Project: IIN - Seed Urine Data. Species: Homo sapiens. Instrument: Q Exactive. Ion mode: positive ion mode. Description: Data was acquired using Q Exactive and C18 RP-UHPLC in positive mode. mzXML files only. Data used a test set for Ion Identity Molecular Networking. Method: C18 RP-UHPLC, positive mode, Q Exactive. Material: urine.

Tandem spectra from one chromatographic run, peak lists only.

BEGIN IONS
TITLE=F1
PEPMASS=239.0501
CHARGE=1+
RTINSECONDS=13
70.0654 11
84.0811 2
84.9597 73
89.0595 5
102.9701 13
114.0660 4
118.0458 5
119.0301 5
120.9808 4
134.0963 3
136.9961 15
143.0410 6
155.0068 18
160.9607 2
161.0519 100
162.0531 5
165.1021 7
177.9674 5
178.9713 2
179.0178 51
179.0623 54
180.0186 4
180.0633 4
188.9558 5
192.9842 18
193.9857 3
197.0284 67
198.0305 6
206.9663 10
210.0052 3
216.0002 3
216.9506 29
216.9784 2
217.0559 2
220.0957 2
234.9611 45
END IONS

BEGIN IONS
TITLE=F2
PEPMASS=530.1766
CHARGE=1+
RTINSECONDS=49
118.0651 1
132.0443 2
132.0806 1
144.0808 3
146.0599 19
159.0915 3
188.0705 100
189.0739 6
205.0971 25
206.1006 1
END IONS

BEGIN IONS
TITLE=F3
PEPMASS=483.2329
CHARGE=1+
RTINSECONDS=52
144.0804 2
146.0598 15
159.0914 3
188.0705 100
189.0742 9
189.0904 1
205.0971 30
206.1000 3
END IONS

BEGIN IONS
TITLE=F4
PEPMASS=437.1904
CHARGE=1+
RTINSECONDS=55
85.0284 2
114.0663 3
137.0960 2
144.0806 3
146.0598 17
147.0633 2
159.0917 3
165.0909 5
183.1019 2
188.0705 100
189.0738 8
205.0649 2
205.0972 31
206.1001 2
211.0574 3
225.1127 2
233.0394 2
END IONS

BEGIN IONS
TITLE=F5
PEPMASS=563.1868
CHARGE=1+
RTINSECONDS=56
118.0649 1
121.0283 7
144.0810 3
146.0600 18
159.0918 3
188.0705 100
189.0738 7
196.0602 4
205.0970 30
206.1010 2
END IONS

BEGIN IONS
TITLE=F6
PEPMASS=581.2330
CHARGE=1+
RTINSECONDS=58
70.0655 2
86.0965 1
120.0808 1
132.0811 2
132.1017 2
136.0619 2
144.0803 3
146.0599 17
151.0395 2
154.0866 1
159.0910 1
172.0981 1
188.0705 100
189.0741 8
205.0972 33
235.1068 1
261.1443 1
283.1275 1
372.9895 1
407.9991 1
569.5270 1
END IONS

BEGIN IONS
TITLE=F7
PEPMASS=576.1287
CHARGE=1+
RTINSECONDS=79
56.9651 3
174.0234 2
192.0331 28
210.0437 100
211.0470 3
218.0115 2
228.0543 20
236.0229 57
237.0253 2
254.0333 94
255.0368 5
272.0442 6
327.1011 30
328.1046 3
345.1123 6
353.0811 7
358.0601 2
371.0917 3
397.0706 75
398.0739 8
415.0811 36
416.0843 3
END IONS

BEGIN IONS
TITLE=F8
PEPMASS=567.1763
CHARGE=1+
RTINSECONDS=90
70.0654 1
97.9913 3
116.0017 6
130.0498 2
134.0124 6
142.0172 6
159.0437 1
160.0281 12
178.0382 2
188.0381 3
192.0331 8
206.0488 12
210.0432 3
218.0487 4
224.0582 4
227.0701 3
236.0595 1
248.0594 1
259.0750 100
260.0546 8
260.0791 5
277.0854 71
278.0887 4
281.0699 1
303.0715 24
321.0743 4
344.1280 18
345.1119 1
377.1163 3
395.1270 4
435.1189 3
461.1837 1
479.1977 3
523.1819 1
567.1786 5
END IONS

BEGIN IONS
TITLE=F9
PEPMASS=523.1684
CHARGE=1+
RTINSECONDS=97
55.0460 2
77.9330 2
97.9913 3
116.0017 5
130.0497 13
134.0124 5
188.0375 3
206.0485 16
217.0400 4
218.0488 4
222.9359 2
224.0592 5
259.0751 100
260.0587 15
265.1191 3
277.0856 51
287.1005 4
311.0511 3
321.0755 14
339.0824 3
419.1476 6
463.1384 52
END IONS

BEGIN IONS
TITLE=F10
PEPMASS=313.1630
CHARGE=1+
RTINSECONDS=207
69.0701 32
81.0701 82
85.0285 32
86.0966 33
93.0698 55
95.0856 44
105.0699 65
107.0855 43
119.0853 46
121.0647 40
131.0856 48
133.1014 41
143.0854 32
145.1012 32
147.1168 76
149.1327 51
157.1014 37
159.1168 52
161.1326 51
171.1167 63
173.1326 39
175.1115 36
185.1325 49
189.1271 41
193.1225 40
203.1430 31
213.1277 45
217.1227 70
231.1376 40
235.0966 100
253.1948 39
259.1326 51
277.1069 57
277.1429 69
295.1551 40
313.1631 44
END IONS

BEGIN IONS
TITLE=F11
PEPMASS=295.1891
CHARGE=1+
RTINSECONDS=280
67.0545 30
69.0702 29
79.0544 24
81.0700 64
83.0857 23
93.0700 42
95.0854 49
105.0697 28
107.0856 40
109.1012 39
119.0856 43
121.1013 42
131.0493 25
131.0853 22
133.1011 57
135.1171 26
145.1007 25
147.0803 22
147.1167 32
157.1009 24
161.0965 42
175.1115 23
175.1486 26
199.1483 26
213.1641 27
217.1588 55
218.1538 36
231.1746 61
235.1692 43
236.1648 25
241.1583 35
249.1865 33
259.1693 100
277.1794 31
277.2151 43
295.1874 89
END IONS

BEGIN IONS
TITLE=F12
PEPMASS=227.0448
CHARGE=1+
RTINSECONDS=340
56.9652 1
81.0699 3
84.9597 41
86.0601 1
86.0964 3
98.9865 11
100.1120 4
101.9861 7
102.9702 9
113.0595 1
114.0662 11
114.9568 2
115.9641 1
116.9720 1
116.9971 15
117.9796 4
119.9961 5
120.9802 5
135.0075 16
143.9966 2
144.9920 29
149.0956 1
153.0180 1
161.9694 5
162.0076 3
163.0026 100
163.9649 2
167.0701 3
181.0133 13
186.0183 5
END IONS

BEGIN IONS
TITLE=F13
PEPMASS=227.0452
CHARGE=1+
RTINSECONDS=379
56.9653 2
81.0699 1
84.9598 42
86.0964 3
98.9866 11
100.1120 3
101.9862 6
102.9701 12
114.0662 9
114.9563 4
115.9640 3
116.9719 4
116.9971 15
117.9797 10
119.9751 4
119.9969 4
120.9807 3
132.9667 3
135.0078 16
139.9880 1
140.9955 2
143.9970 2
144.9922 27
161.9698 11
162.0077 4
163.0027 100
163.9653 4
167.0703 3
181.0129 15
186.0179 4
END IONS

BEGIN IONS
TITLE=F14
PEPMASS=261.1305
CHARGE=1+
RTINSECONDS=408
61.0399 5
73.9922 5
86.0604 7
93.8904 5
120.0807 13
136.8630 5
155.9746 7
201.1122 8
216.1120 9
261.1295 100
END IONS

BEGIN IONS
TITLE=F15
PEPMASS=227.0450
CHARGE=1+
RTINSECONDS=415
56.9652 2
84.9597 38
86.0963 4
98.9865 12
100.1120 4
101.9862 7
102.9703 8
114.0661 7
114.9562 10
115.9643 7
116.9518 5
116.9718 10
116.9971 16
117.9797 24
118.9673 4
119.9752 9
119.9966 5
120.9807 5
132.9668 7
133.9747 3
134.9623 4
135.0076 14
139.9881 4
140.9953 4
143.9589 3
144.9919 24
153.0178 1
161.9696 29
162.0064 4
163.0026 100
163.9646 11
167.0702 3
179.9799 3
181.0132 13
184.9855 3
186.0183 6
END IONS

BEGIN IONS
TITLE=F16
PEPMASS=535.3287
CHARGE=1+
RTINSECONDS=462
251.0460 40
265.0522 6
273.8536 6
307.1073 59
310.0709 6
363.1703 100
419.2352 51
END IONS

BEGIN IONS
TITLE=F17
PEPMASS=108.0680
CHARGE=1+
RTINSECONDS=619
66.0341 31
67.0419 23
68.0498 10
80.0494 9
81.0574 9
93.0444 9
108.0681 100
END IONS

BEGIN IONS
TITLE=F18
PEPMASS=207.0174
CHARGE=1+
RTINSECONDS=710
68.9430 1
80.9480 4
83.0605 1
84.9598 4
107.0602 2
115.9641 100
116.9725 5
124.0869 4
133.9746 40
138.9806 3
143.9966 2
148.0755 1
148.0870 6
149.0710 2
149.0823 1
153.9591 2
155.9744 4
156.9906 8
165.1017 1
165.1138 7
165.9910 6
166.0970 4
167.0569 2
178.9904 2
184.0015 12
190.0965 5
END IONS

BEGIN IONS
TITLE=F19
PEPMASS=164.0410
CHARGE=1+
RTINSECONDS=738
55.9349 3
56.9653 4
61.0400 8
69.0338 5
72.9375 5
83.0493 3
84.9598 47
93.9596 3
98.9864 7
100.0757 3
102.9701 14
113.9636 14
116.9517 3
116.9660 10
116.9971 13
118.9674 13
119.9751 12
120.9809 7
122.0603 3
131.9741 7
132.9693 6
134.9623 3
135.0076 21
136.0757 5
136.9856 3
139.0295 8
139.9821 15
140.0296 5
140.9722 7
140.9825 4
141.0250 100
141.9587 4
150.9798 4
153.0189 3
159.9697 4
164.0413 35
END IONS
